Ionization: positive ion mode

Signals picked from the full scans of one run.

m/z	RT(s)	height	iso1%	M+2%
524.278	441	1.1e5	-	-
568.260	441	7.7e4	-	-
229.180	441	6.8e4	-	-
349.185	441	6.5e4	-	-
211.169	441	5.1e4	-	-
127.039	443	3.6e5	-	-
265.143	443	3.1e5	-	-
301.128	443	3.0e5	-	-
793.298	443	2.3e5	-	-
444.223	443	2.1e5	-	-
359.131	443	2.1e5	-	-
1034.554	443	1.9e5	-	-
631.244	443	1.8e5	-	-
401.180	443	1.8e5	-	-
702.362	443	1.6e5	-	-
592.384	443	1.6e5	-	-
407.113	443	1.3e5	-	-
803.878	443	1.2e5	-	-
1048.533	443	1.2e5	44	-
427.196	443	1.2e5	-	-
419.191	443	1.1e5	-	-
315.134	443	1.1e5	-	-
533.283	443	1.1e5	-	-
135.117	443	9.9e4	-	-
331.175	443	9.7e4	-	-
1030.523	443	9.7e4	-	-
151.112	443	7.9e4	-	-
251.185	443	7.7e4	-	-
146.165	443	6.1e4	-	-
643.312	443	6.0e4	-	-
434.238	443	5.8e4	-	-
579.410	443	5.2e4	-	-
579.289	443	5.2e4	-	-
556.304	443	4.2e4	-	-
1066.544	444	3.2e5	54	-
473.202	444	2.9e5	-	-
490.228	444	2.1e5	-	-
452.749	444	2.0e5	-	-
427.160	444	9.7e4	-	-
455.191	444	8.7e4	-	-
259.191	444	8.5e4	-	-
208.565	444	6.2e4	-	-
679.187	444	6.2e4	-	-
153.127	444	5.2e4	-	-
187.133	444	4.8e4	-	-
472.175	444	4.7e4	-	-
291.180	446	3.8e5	-	-
670.416	446	2.5e5	-	-
1032.539	446	1.3e5	-	-
272.201	446	1.2e5	-	-
352.233	446	8.4e4	-	-
871.361	446	7.4e4	-	-
345.154	446	6.1e4	-	-
173.153	446	5.3e4	-	-
579.265	446	4.1e4	-	-
171.101	446	2.9e4	-	-
476.191	448	4.7e5	23	-
639.328	448	3.3e5	-	-
804.474	448	2.6e5	-	-
308.124	448	2.1e5	-	-
784.448	448	2.0e5	39	-
273.087	448	1.9e5	-	-
376.215	448	1.9e5	-	-
248.185	448	1.5e5	-	-
237.112	448	1.2e5	-	-
632.320	448	1.1e5	53	-
790.459	448	9.0e4	-	-
358.204	448	8.2e4	-	-
314.138	448	8.2e4	-	-
772.448	448	7.8e4	-	-
811.919	448	3.9e4	-	-
167.106	448	2.9e4	-	-
371.206	450	3.2e5	-	-
650.390	450	2.6e5	35	-
562.286	450	2.1e5	45	-
437.221	450	1.9e5	-	-
1106.539	450	1.6e5	56	-
629.315	450	1.4e5	-	-
383.170	450	9.8e4	-	-
457.177	450	5.7e4	-	-
488.337	450	4.0e4	-	-
1102.700	450	3.6e4	-	-
137.132	450	3.4e4	-	-
197.117	451	2.4e5	-	-
262.201	451	2.2e5	-	-
290.232	451	9.4e4	-	-
365.159	451	6.0e4	-	-
1173.959	451	4.1e4	-	-
1075.939	451	3.1e4	-	-
448.211	453	3.9e5	-	-
260.222	453	3.4e5	-	-
857.346	453	2.3e5	43	-
303.089	453	2.2e5	-	-
828.474	453	1.5e5	-	-
578.299	453	1.0e5	-	-
841.313	453	8.7e4	-	-
1138.565	453	5.8e4	-	-
1020.299	453	5.6e4	-	-
431.191	453	3.2e4	-	-
244.190	453	3.2e4	-	-
340.152	455	2.6e5	-	-
440.152	455	1.7e5	-	-
534.161	455	1.5e5	-	-
485.165	455	1.4e5	-	-
863.332	455	1.4e5	-	-
668.400	455	7.9e4	-	-
433.157	455	6.8e4	-	-
206.084	455	6.5e4	-	-
768.329	455	6.1e4	-	-
1271.786	455	5.6e4	-	-
123.117	455	3.8e4	-	-
1055.979	455	3.8e4	-	-
798.302	455	3.6e4	-	-
141.091	455	3.5e4	-	-
968.372	455	3.4e4	-	-
473.754	456	4.5e5	43	-
565.771	456	2.5e5	63	-
407.733	456	2.5e5	50	-
488.759	456	1.9e5	49	-
570.785	456	1.8e5	17	-
946.501	456	1.7e5	-	-
416.352	456	1.7e5	-	-
504.332	456	1.7e5	-	-
238.191	456	1.4e5	-	-
576.301	456	1.3e5	-	-
321.191	456	1.1e5	-	-
326.706	456	9.7e4	-	-
554.288	456	9.4e4	-	-
436.754	456	7.7e4	-	-
378.212	456	5.8e4	-	-
295.107	456	5.5e4	-	-
517.780	456	5.4e4	-	-
424.217	456	4.9e4	-	-
444.186	456	4.1e4	-	-
1034.554	458	1.8e5	60	-
1052.565	458	1.6e5	-	-
568.239	458	1.4e5	-	-
434.148	458	1.1e5	-	-
598.249	458	1.0e5	-	-
343.102	458	9.9e4	-	-
415.160	458	9.6e4	-	-
247.117	458	7.3e4	-	-
432.186	458	6.4e4	-	-
211.133	458	6.3e4	-	-
683.292	458	6.2e4	-	-
265.107	458	5.5e4	-	-
127.112	458	3.9e4	-	-
679.271	458	3.5e4	-	-
490.228	460	2.1e5	-	-
465.756	460	1.9e5	-	-
546.783	460	1.7e5	-	-
390.212	460	1.5e5	-	-
702.260	460	1.2e5	-	-
473.202	460	1.2e5	-	-
798.464	460	1.1e5	-	-
207.138	460	1.0e5	-	-
1092.559	460	1.0e5	-	-
523.181	460	9.4e4	-	-
504.208	460	9.3e4	-	-
193.122	460	9.0e4	-	-
541.264	460	7.4e4	-	-
782.307	460	7.1e4	-	-
505.170	460	5.3e4	-	-
267.157	460	5.3e4	-	-
523.254	460	4.9e4	-	-
457.143	460	3.9e4	-	-
239.164	460	3.3e4	-	-
503.191	461	4.3e5	-	-
371.206	461	3.9e5	-	-
923.868	461	3.6e5	61	-
923.617	461	3.4e5	122	-
209.153	461	2.9e5	-	-
524.176	461	2.8e5	-	-
462.227	461	2.4e5	-	-
332.279	461	2.0e5	-	-
538.228	461	1.9e5	-	-
282.217	461	1.9e5	-	-
1044.538	461	1.8e5	63	-
601.213	461	1.8e5	36	-
923.367	461	1.5e5	-	-
564.303	461	1.5e5	-	-
163.039	461	1.4e5	-	-
588.389	461	1.3e5	-	-
388.233	461	1.1e5	-	-
191.143	461	9.2e4	-	-
368.228	461	6.4e4	-	-
181.049	461	5.9e4	-	-
171.138	461	5.4e4	-	-
1003.272	461	5.2e4	-	-
189.148	461	5.1e4	-	-
153.127	461	3.1e4	-	-
570.283	463	4.1e5	56	-
857.271	463	2.6e5	-	-
677.282	463	1.7e5	-	-
492.244	463	1.3e5	29	-
475.217	463	1.2e5	-	-
700.271	463	6.5e4	-	-
505.335	463	5.7e4	-	-
480.743	463	5.5e4	-	-
960.480	463	4.6e4	-	-
579.328	463	4.5e4	-	-
420.259	463	4.3e4	-	-
255.159	463	4.1e4	-	-
839.335	465	3.1e5	40	-
1028.507	465	2.8e5	58	24
440.249	465	1.5e5	-	-
554.317	465	1.2e5	-	-
855.330	465	1.2e5	44	-
489.139	465	9.9e4	-	-
704.276	465	9.6e4	-	-
291.180	465	8.6e4	-	-
273.169	465	7.5e4	-	-
405.129	465	5.4e4	-	-
180.159	465	4.1e4	-	-
107.070	465	4.1e4	-	-
446.238	465	3.4e4	-	-
174.128	465	2.9e4	-	-
163.133	467	2.3e5	-	-
598.807	467	1.1e5	-	-
428.352	467	1.1e5	-	-
350.217	467	1.0e5	-	-
693.277	467	9.5e4	47	-
544.237	467	9.2e4	59	-
853.314	467	5.8e4	50	-
233.153	467	4.2e4	-	-
465.216	467	4.0e4	-	-
167.013	467	3.9e4	-	-
137.132	467	3.0e4	-	-
519.150	469	2.3e5	-	-
858.377	469	1.6e5	-	-
680.437	469	1.3e5	-	-
450.233	469	6.6e4	-	-
511.311	469	6.6e4	-	-
448.290	469	6.0e4	-	-
253.143	469	4.8e4	-	-
467.285	469	4.7e4	-	-
448.254	469	4.6e4	-	-
271.154	469	4.4e4	-	-
281.102	469	4.3e4	-	-
251.164	469	4.3e4	-	-
542.790	469	3.8e4	-	-
1048.533	471	1.6e5	67	-
753.399	471	1.3e5	-	-
497.165	471	1.2e5	-	-
919.251	471	1.1e5	-	-
927.351	471	1.0e5	-	-
288.253	471	8.8e4	-	-
225.112	471	6.8e4	-	-
990.458	471	4.5e4	-	-
209.117	471	4.3e4	-	-
577.811	471	4.2e4	-	-
387.165	471	3.9e4	-	-
442.200	471	3.1e4	-	-
158.003	473	3.9e5	-	-
1050.550	473	3.1e5	-	-
592.384	473	2.6e5	29	-
533.283	473	2.5e5	59	-
490.353	473	2.4e5	-	-
505.134	473	1.8e5	-	-
889.480	473	1.6e5	-	-
432.347	473	1.4e5	-	-
404.191	473	1.3e5	-	-
406.207	473	1.2e5	-	-
522.160	473	1.1e5	-	-
201.148	473	8.9e4	-	-
538.219	473	8.5e4	-	-
197.870	473	8.2e4	-	-
363.201	473	7.7e4	-	-
727.427	473	7.1e4	-	-
392.228	473	6.7e4	-	-
438.233	473	6.5e4	-	-
540.612	473	6.5e4	99	-
197.868	473	6.5e4	-	-
218.060	473	6.3e4	-	-
380.228	473	6.0e4	-	-
579.523	473	5.9e4	-	-
430.331	473	5.7e4	-	-
144.065	473	5.7e4	-	-
213.148	473	5.0e4	-	-
448.218	473	4.7e4	-	-
579.548	473	4.2e4	-	-
472.245	473	3.9e4	-	-
279.159	473	3.9e4	-	-
465.269	473	3.8e4	-	-
427.378	473	3.7e4	-	-
680.034	473	3.4e4	-	-
215.128	473	3.4e4	-	-
597.312	473	3.1e4	-	-
144.982	473	3.1e4	-	-
192.061	473	3.1e4	-	-
1066.545	473	2.9e4	-	-
1120.729	473	2.9e4	-	-
968.507	475	3.0e5	-	-
909.612	475	1.8e5	-	-
909.362	475	1.6e5	96	-
789.427	475	1.1e5	-	-
781.329	477	4.3e5	39	-
516.207	477	4.1e5	-	-
481.170	477	3.3e5	-	-
295.082	477	9.2e4	-	-
910.112	477	7.1e4	-	-
197.872	477	6.4e4	-	-
550.228	477	6.3e4	-	-
227.128	477	4.9e4	-	-
143.034	477	4.7e4	-	-
298.557	477	3.8e4	-	-
257.175	477	3.0e4	-	-
891.495	479	3.2e5	48	-
534.161	479	1.4e5	-	-
729.442	479	1.3e5	-	-
634.395	479	1.3e5	-	-
355.102	479	1.1e5	-	-
317.189	479	1.0e5	-	-
903.495	479	6.2e4	-	-
539.116	479	3.7e4	-	-
825.356	479	3.3e4	-	-
607.320	481	3.2e5	64	-
476.249	481	1.5e5	-	-
181.122	481	1.1e5	-	-
1195.575	481	7.9e4	65	-
513.196	481	7.4e4	-	-
175.148	481	6.2e4	-	-
199.133	481	4.1e4	-	-
157.086	481	3.2e4	-	-
871.469	483	4.7e5	50	-
893.511	483	4.5e5	44	-
1362.655	483	4.1e5	68	46
906.506	483	2.8e5	-	-
1024.156	483	2.7e5	122	-
1024.907	483	2.3e5	-	-
1327.618	483	2.2e5	59	-
1365.206	483	2.1e5	55	-
1365.540	483	2.0e5	-	-
709.416	483	1.9e5	44	-
1345.629	483	1.6e5	73	105
577.374	483	1.6e5	-	-
744.453	483	1.3e5	-	-
1230.612	483	1.0e5	-	-
692.291	483	9.5e4	63	-
905.356	483	3.9e4	-	-
171.101	483	3.1e4	-	-
1329.634	485	4.4e5	67	25
1064.564	485	2.9e5	50	-
474.358	485	2.8e5	26	-
518.223	485	2.8e5	-	-
541.299	485	2.6e5	66	-
501.197	485	2.3e5	-	-
873.486	485	2.1e5	52	-
557.774	485	1.7e5	-	-
711.432	485	1.4e5	61	-
1197.591	485	1.4e5	65	-
283.117	485	1.3e5	-	-
726.318	485	1.1e5	-	-
592.816	485	1.1e5	-	-
927.351	485	1.0e5	-	-
319.139	485	9.0e4	-	-
465.756	485	8.0e4	-	-
930.507	485	6.7e4	-	-
673.833	485	6.4e4	93	-
546.783	485	5.6e4	-	-
229.143	485	5.1e4	-	-
1232.627	485	4.7e4	-	-
408.223	485	4.6e4	-	-
155.107	485	4.4e4	-	-
151.112	485	3.2e4	-	-
532.293	486	1.3e5	-	-
909.303	486	1.2e5	-	-
588.353	486	1.1e5	-	-
590.405	486	8.4e4	-	-
647.271	486	4.8e4	-	-
691.352	486	4.2e4	-	-
368.191	488	3.3e5	-	-
224.185	488	3.2e5	-	-
252.217	488	6.7e4	-	-
530.223	488	5.0e4	-	-
501.139	488	4.4e4	-	-
326.646	488	3.0e4	-	-
163.060	490	4.6e5	-	-
115.062	490	3.8e5	-	-
872.501	490	3.2e5	-	-
370.732	490	3.1e5	57	-
451.759	490	3.1e5	45	-
487.166	490	2.7e5	16	-
619.208	490	2.6e5	27	-
923.282	490	2.5e5	54	-
740.458	490	2.4e5	48	-
540.309	490	2.2e5	81	-
539.301	490	1.7e5	58	-
259.081	490	1.7e5	-	-
355.727	490	1.4e5	50	-
536.758	490	1.4e5	-	-
443.161	490	1.1e5	-	-
289.706	490	1.1e5	-	-
358.171	490	9.5e4	-	-
241.070	490	9.0e4	-	-
1014.470	490	8.2e4	-	-
352.845	490	7.3e4	-	-
115.039	490	7.1e4	-	-
548.307	490	6.7e4	-	-
151.096	490	6.5e4	-	-
